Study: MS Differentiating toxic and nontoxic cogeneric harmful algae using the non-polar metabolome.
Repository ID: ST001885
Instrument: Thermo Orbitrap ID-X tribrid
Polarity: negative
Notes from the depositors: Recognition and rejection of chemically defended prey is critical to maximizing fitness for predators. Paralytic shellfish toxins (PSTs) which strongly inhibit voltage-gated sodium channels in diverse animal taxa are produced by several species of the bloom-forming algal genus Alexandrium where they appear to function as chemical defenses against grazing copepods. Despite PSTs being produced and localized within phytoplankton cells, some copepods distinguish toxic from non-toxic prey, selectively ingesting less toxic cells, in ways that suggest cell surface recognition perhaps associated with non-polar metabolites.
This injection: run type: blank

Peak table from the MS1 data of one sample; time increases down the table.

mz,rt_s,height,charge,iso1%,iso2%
1030.095,216,4.5e4,1,88,105
394.995,216,4.3e4,-,-,-
314.078,216,4.0e4,-,-,-
368.999,217,6.8e4,-,-,-
383.014,217,4.1e4,-,-,-
173.436,217,4.8e4,-,-,-
168.836,217,4.7e4,-,-,-
499.431,218,5.5e4,-,-,-
339.008,218,5.5e4,-,-,-
356.998,219,5.1e4,-,-,-
401.005,219,5.0e4,-,-,-
218.989,220,6.9e4,-,-,-
651.324,220,6.2e4,-,-,-
333.018,220,4.5e4,-,-,-
565.338,220,4.5e4,-,-,-
689.114,220,4.1e4,-,-,-
351.008,221,5.8e4,-,-,-
529.316,221,4.7e4,-,-,-
569.398,221,4.2e4,-,-,-
200.859,221,4.1e4,-,-,-
739.088,222,4.3e4,-,-,-
383.014,222,4.5e4,-,-,-
615.027,222,4.0e4,-,-,-
356.998,224,5.9e4,-,-,-
453.018,224,4.0e4,-,-,-
595.002,226,4.2e4,-,-,-
737.091,226,4.0e4,-,-,-
729.054,227,4.7e4,-,-,-
308.003,228,4.3e4,-,-,-
295.001,229,4.8e4,-,-,-
743.033,229,4.9e4,-,-,-
367.002,229,4.5e4,-,-,-
403.021,229,4.4e4,-,-,-
479.390,230,9.6e4,1,47,-
980.570,230,8.3e4,1,67,-
348.992,230,5.7e4,-,-,-
351.008,230,5.5e4,-,-,-
356.998,230,4.8e4,-,-,-
807.574,230,4.3e4,-,-,-
503.015,230,4.1e4,-,-,-
605.004,230,4.4e4,-,-,-
545.006,230,4.2e4,-,-,-
421.011,230,4.2e4,-,-,-
336.992,231,5.2e4,-,-,-
218.989,231,6.0e4,-,-,-
331.002,231,4.7e4,-,-,-
371.014,231,4.6e4,-,-,-
319.001,231,4.4e4,-,-,-
365.024,231,4.3e4,-,-,-
641.023,231,4.0e4,-,-,-
383.014,232,4.6e4,-,-,-
295.001,233,4.7e4,-,-,-
735.605,233,4.2e4,-,-,-
839.441,233,9.3e4,1,57,-
1011.238,233,6.4e4,1,96,78
368.998,234,4.8e4,-,-,-
439.002,234,4.1e4,-,-,-
815.532,238,6.8e4,-,-,-
356.998,238,4.7e4,-,-,-
401.042,239,6.2e4,-,-,-
401.005,239,5.8e4,-,-,-
1466.973,239,5.2e4,-,-,-
641.023,239,4.9e4,-,-,-
611.337,239,4.6e4,-,-,-
380.998,239,4.3e4,-,-,-
206.989,239,4.1e4,-,-,-
385.010,239,8.5e4,-,-,-
418.996,239,5.9e4,-,-,-
695.032,239,5.0e4,-,-,-
1566.967,239,4.8e4,-,-,-
623.033,239,4.0e4,-,-,-
156.981,240,8.5e4,-,-,-
160.974,240,5.9e4,-,-,-
368.999,240,5.6e4,-,-,-
527.016,240,5.2e4,-,-,-
697.011,240,5.0e4,-,-,-
331.002,240,4.7e4,-,-,-
471.009,240,4.5e4,-,-,-
511.021,240,4.4e4,-,-,-
581.420,240,8.1e4,-,-,-
176.998,240,7.0e4,-,-,-
333.018,240,5.1e4,-,-,-
446.906,240,5.1e4,-,-,-
747.045,240,5.0e4,-,-,-
298.996,240,4.6e4,-,-,-
619.427,240,4.4e4,-,-,-
535.002,240,4.4e4,-,-,-
543.047,240,4.4e4,-,-,-
430.996,241,5.9e4,-,-,-
334.993,241,4.3e4,-,-,-
223.020,241,4.0e4,-,-,-
451.039,241,8.2e4,-,-,-
319.002,241,7.3e4,-,-,-
356.998,241,6.0e4,-,-,-
432.992,241,5.4e4,-,-,-
319.038,241,4.3e4,-,-,-
296.997,241,4.2e4,-,-,-
459.008,241,4.1e4,-,-,-
313.011,241,4.1e4,-,-,-
307.002,241,4.1e4,-,-,-
609.017,241,4.0e4,-,-,-
519.027,242,9.3e4,-,-,-
387.097,242,5.5e4,-,-,-
383.014,242,5.0e4,-,-,-
1366.980,242,4.5e4,-,-,-
515.052,242,4.3e4,-,-,-
1051.251,243,1.0e5,1,78,93
1138.249,243,8.1e4,-,-,-
159.979,243,6.7e4,-,-,-
1143.229,243,6.2e4,-,-,-
223.029,243,5.9e4,-,-,-
585.420,243,4.5e4,-,-,-
331.002,243,4.1e4,-,-,-
304.986,243,4.0e4,-,-,-
194.989,243,1.1e5,-,-,-
1137.249,243,7.0e4,-,-,-
1042.244,243,6.4e4,1,68,-
461.023,243,5.1e4,-,-,-
336.992,243,4.6e4,-,-,-
1109.177,243,4.5e4,-,-,-
1115.143,243,4.3e4,-,-,-
1108.176,243,4.0e4,-,-,-
351.008,244,7.6e4,-,-,-
549.526,244,1.0e5,1,37,-
1221.783,244,6.1e4,1,99,-
1116.141,244,4.8e4,-,-,-
218.989,245,6.8e4,-,-,-
324.992,245,4.6e4,-,-,-
495.009,245,4.2e4,-,-,-
453.018,246,5.0e4,-,-,-
609.430,248,9.1e4,1,46,-
495.454,248,8.8e4,1,45,-
709.031,248,4.1e4,-,-,-
689.114,249,4.2e4,-,-,-
553.403,249,4.3e4,-,-,-
485.415,250,1.1e5,-,-,-
822.538,250,4.4e4,-,-,-
599.392,250,6.2e4,-,-,-
485.025,251,4.2e4,-,-,-
459.409,252,9.9e4,1,38,36
339.008,253,6.6e4,-,-,-
383.014,253,4.9e4,-,-,-
356.998,253,5.4e4,-,-,-
351.008,253,5.0e4,-,-,-
336.992,254,4.1e4,-,-,-
194.989,254,6.8e4,-,-,-
609.430,255,5.4e4,-,-,-
368.999,255,5.3e4,-,-,-
511.041,256,5.1e4,-,-,-
298.996,256,4.8e4,-,-,-
356.998,257,5.2e4,-,-,-
170.833,257,4.4e4,-,-,-
218.989,259,7.0e4,-,-,-
308.003,259,4.6e4,-,-,-
439.002,259,4.0e4,-,-,-
670.508,260,7.1e4,-,-,-
351.008,260,4.8e4,-,-,-
703.130,260,4.5e4,-,-,-
401.005,261,4.2e4,-,-,-
1085.257,262,5.9e4,1,93,83
312.992,262,4.2e4,-,-,-
621.482,264,5.7e4,-,-,-
431.016,264,4.3e4,-,-,-
262.995,265,5.0e4,-,-,-
634.505,266,6.8e4,-,-,-
182.988,267,4.6e4,-,-,-
351.008,268,5.5e4,-,-,-
773.534,269,4.7e4,-,-,-
356.998,269,4.0e4,-,-,-
747.605,270,5.7e4,1,63,-
344.979,270,4.2e4,-,-,-
722.323,272,1.0e5,-,-,-
339.007,272,4.3e4,-,-,-
218.989,272,6.1e4,-,-,-
351.008,272,5.3e4,-,-,-
547.059,272,4.2e4,-,-,-
389.005,273,4.4e4,-,-,-
772.595,273,4.1e4,-,-,-
1127.268,273,1.1e5,1,73,41
1125.270,273,9.1e4,1,105,-
165.041,273,8.4e4,-,-,-
223.029,273,7.7e4,-,-,-
1188.162,273,4.8e4,-,-,-
1180.130,273,4.8e4,1,85,80
380.999,273,4.2e4,-,-,-
321.017,273,4.1e4,-,-,-
313.079,274,7.3e4,-,-,-
1116.263,274,6.9e4,1,93,76
1182.195,274,6.3e4,1,89,105
218.989,274,6.3e4,-,-,-
1190.160,274,5.8e4,1,97,-
206.989,274,4.6e4,-,-,-
319.002,274,4.5e4,-,-,-
1211.268,274,6.5e4,1,87,-
383.014,274,6.0e4,-,-,-
368.999,274,5.7e4,-,-,-
356.998,274,5.0e4,-,-,-
605.004,274,4.7e4,-,-,-
371.014,274,4.4e4,-,-,-
395.014,274,4.4e4,-,-,-
825.037,274,4.1e4,-,-,-
1189.162,275,4.6e4,-,-,-
773.542,276,4.6e4,-,-,-
312.992,276,4.1e4,-,-,-
470.989,277,4.2e4,-,-,-
336.993,277,5.2e4,-,-,-
599.013,277,4.2e4,-,-,-
577.031,278,4.8e4,-,-,-
356.998,279,5.5e4,-,-,-
627.342,280,6.3e4,-,-,-
629.340,281,8.9e4,1,35,45
707.357,281,8.5e4,1,38,-
705.359,281,6.4e4,1,41,-
640.625,281,4.9e4,-,-,-
654.362,281,4.5e4,-,-,-
633.018,282,4.5e4,-,-,-
648.521,283,4.1e4,-,-,-
218.989,284,8.0e4,-,-,-
617.024,284,4.1e4,-,-,-
351.008,284,6.9e4,-,-,-
401.005,284,5.2e4,-,-,-
312.992,284,5.0e4,-,-,-
289.012,284,4.2e4,-,-,-
597.054,284,4.1e4,-,-,-
421.011,284,4.1e4,-,-,-
515.052,284,4.0e4,-,-,-
433.048,285,4.9e4,-,-,-
380.999,285,4.2e4,-,-,-
559.020,285,4.1e4,-,-,-
481.030,286,5.0e4,-,-,-
631.020,286,4.6e4,-,-,-
497.005,286,4.3e4,-,-,-
159.979,286,4.1e4,-,-,-
230.986,286,6.1e4,-,-,-
262.995,286,5.8e4,-,-,-
399.026,286,5.4e4,-,-,-
647.459,286,5.2e4,-,-,-
431.032,286,4.1e4,-,-,-
209.004,287,7.0e4,-,-,-
387.026,287,9.5e4,-,-,-
609.451,287,8.7e4,-,-,-
533.043,287,8.4e4,-,-,-
401.005,287,7.9e4,-,-,-
156.981,287,7.8e4,-,-,-
419.032,287,7.0e4,-,-,-
368.999,287,6.8e4,-,-,-
319.002,287,6.2e4,-,-,-
344.997,287,4.8e4,-,-,-
557.024,287,4.7e4,-,-,-
298.996,287,4.6e4,-,-,-
429.037,287,4.6e4,-,-,-
509.025,287,4.5e4,-,-,-
377.004,287,4.4e4,-,-,-
1765.952,287,4.1e4,-,-,-
713.023,287,4.1e4,-,-,-
545.026,287,4.0e4,-,-,-
194.989,288,1.0e5,-,-,-
369.035,288,6.2e4,-,-,-
216.990,288,6.1e4,-,-,-
160.974,288,4.9e4,-,-,-
595.038,288,4.7e4,-,-,-
645.035,288,4.5e4,-,-,-
663.026,288,4.4e4,-,-,-
439.002,288,4.0e4,-,-,-
272.997,288,4.0e4,-,-,-
273.017,288,9.3e4,-,-,-
173.435,288,6.8e4,-,-,-
481.013,288,5.4e4,-,-,-
413.005,288,5.2e4,-,-,-
1566.967,288,4.3e4,-,-,-
966.930,289,8.0e4,-,-,-
975.956,289,7.3e4,1,50,-
356.998,289,5.7e4,-,-,-
333.018,289,5.0e4,-,-,-
483.045,289,4.8e4,-,-,-
581.022,289,4.6e4,-,-,-
301.012,289,4.2e4,-,-,-
965.927,289,7.6e4,-,-,-
331.002,289,4.2e4,-,-,-
540.476,290,5.5e4,-,-,-
724.873,290,4.2e4,-,-,-
591.471,291,9.7e4,1,42,-
515.454,291,6.1e4,-,-,-
420.992,291,4.8e4,-,-,-
595.001,291,4.2e4,-,-,-
1165.989,291,4.2e4,-,-,-
339.008,291,6.2e4,-,-,-
200.859,291,5.5e4,-,-,-
173.436,291,5.1e4,-,-,-
583.001,291,4.8e4,-,-,-
394.995,291,4.8e4,-,-,-
295.001,291,4.4e4,-,-,-
527.016,291,4.2e4,-,-,-
579.063,291,4.0e4,-,-,-
351.008,292,5.4e4,-,-,-
262.995,292,4.9e4,-,-,-
591.572,292,5.5e4,-,-,-
695.032,292,4.3e4,-,-,-
356.998,293,5.0e4,-,-,-
316.986,293,4.7e4,-,-,-
727.039,293,4.1e4,-,-,-
729.018,293,4.0e4,-,-,-
367.003,293,4.0e4,-,-,-
791.667,294,5.9e4,1,62,-
182.989,294,4.7e4,-,-,-
1159.276,294,8.3e4,-,-,-
1160.277,295,9.7e4,1,74,46
356.998,296,5.5e4,-,-,-
797.297,297,1.1e5,1,48,52
681.321,297,5.6e4,-,-,-
683.319,297,9.4e4,1,36,59
795.299,297,5.8e4,1,48,-
513.447,298,6.3e4,-,-,-
262.995,298,4.8e4,-,-,-
540.476,300,6.6e4,-,-,-
356.998,300,5.0e4,-,-,-
308.003,300,4.4e4,-,-,-
617.024,300,4.4e4,-,-,-
351.008,301,4.8e4,-,-,-
515.454,301,4.4e4,-,-,-
368.999,302,4.9e4,-,-,-
356.998,304,4.6e4,-,-,-
368.998,305,5.6e4,-,-,-
339.008,306,5.1e4,-,-,-
356.998,306,4.7e4,-,-,-
733.625,307,8.3e4,1,42,-
650.457,307,6.3e4,-,-,-
1263.181,307,4.7e4,-,-,-
295.001,307,4.3e4,-,-,-
351.008,307,5.0e4,-,-,-
1254.149,307,4.8e4,-,-,-
296.997,307,4.4e4,-,-,-
313.079,308,8.5e4,-,-,-
1190.282,308,8.4e4,1,87,76
1199.289,308,8.3e4,1,114,-
223.029,308,7.3e4,-,-,-
1285.287,308,6.5e4,1,101,-
1256.214,308,5.8e4,1,110,100
240.060,308,4.8e4,-,-,-
165.041,308,4.7e4,-,-,-
1264.179,308,7.8e4,1,69,56
1262.180,308,4.2e4,-,-,-
1256.147,308,4.1e4,-,-,-
319.001,309,4.2e4,-,-,-
368.998,310,4.7e4,-,-,-
383.014,310,5.4e4,-,-,-
356.998,310,4.9e4,-,-,-
430.996,310,4.5e4,-,-,-
336.992,311,4.0e4,-,-,-
339.008,311,5.2e4,-,-,-
511.485,312,4.5e4,-,-,-
791.667,313,7.0e4,1,55,-
218.989,313,6.5e4,-,-,-
625.461,313,5.0e4,-,-,-
599.519,314,4.5e4,-,-,-
693.509,315,5.3e4,-,-,-
598.516,316,9.6e4,-,-,-
383.014,316,4.7e4,-,-,-
401.005,317,4.4e4,-,-,-
298.996,317,4.0e4,-,-,-
953.529,318,4.8e4,1,89,-
432.992,318,4.8e4,-,-,-
547.059,318,4.1e4,-,-,-
725.043,319,4.6e4,-,-,-
368.999,319,5.2e4,-,-,-
339.007,319,5.1e4,-,-,-
401.005,320,6.6e4,-,-,-
351.008,320,4.5e4,-,-,-
218.989,320,7.7e4,-,-,-
750.354,322,4.2e4,-,-,-
752.352,322,4.2e4,-,-,-
209.004,325,5.2e4,-,-,-
351.007,325,4.3e4,-,-,-
173.436,326,4.7e4,-,-,-
295.001,326,4.3e4,-,-,-
659.014,327,4.3e4,-,-,-
368.999,327,6.0e4,-,-,-
356.998,328,5.7e4,-,-,-
218.989,329,6.1e4,-,-,-
312.992,329,4.8e4,-,-,-
336.992,329,4.3e4,-,-,-
182.989,329,4.1e4,-,-,-
1233.295,329,8.5e4,1,111,98
351.008,329,5.1e4,-,-,-
264.991,330,4.4e4,-,-,-
781.378,331,9.8e4,1,33,23
779.381,331,8.0e4,1,58,-
667.401,332,8.1e4,1,46,-
665.403,332,5.3e4,-,-,-
567.007,334,4.3e4,-,-,-
173.436,335,4.1e4,-,-,-
351.008,336,5.1e4,-,-,-
306.919,336,4.2e4,-,-,-
398.990,336,4.3e4,-,-,-
218.989,337,7.2e4,-,-,-
336.993,337,6.8e4,-,-,-
356.998,337,5.9e4,-,-,-
368.999,337,5.4e4,-,-,-
319.002,337,4.6e4,-,-,-
629.480,337,4.3e4,-,-,-
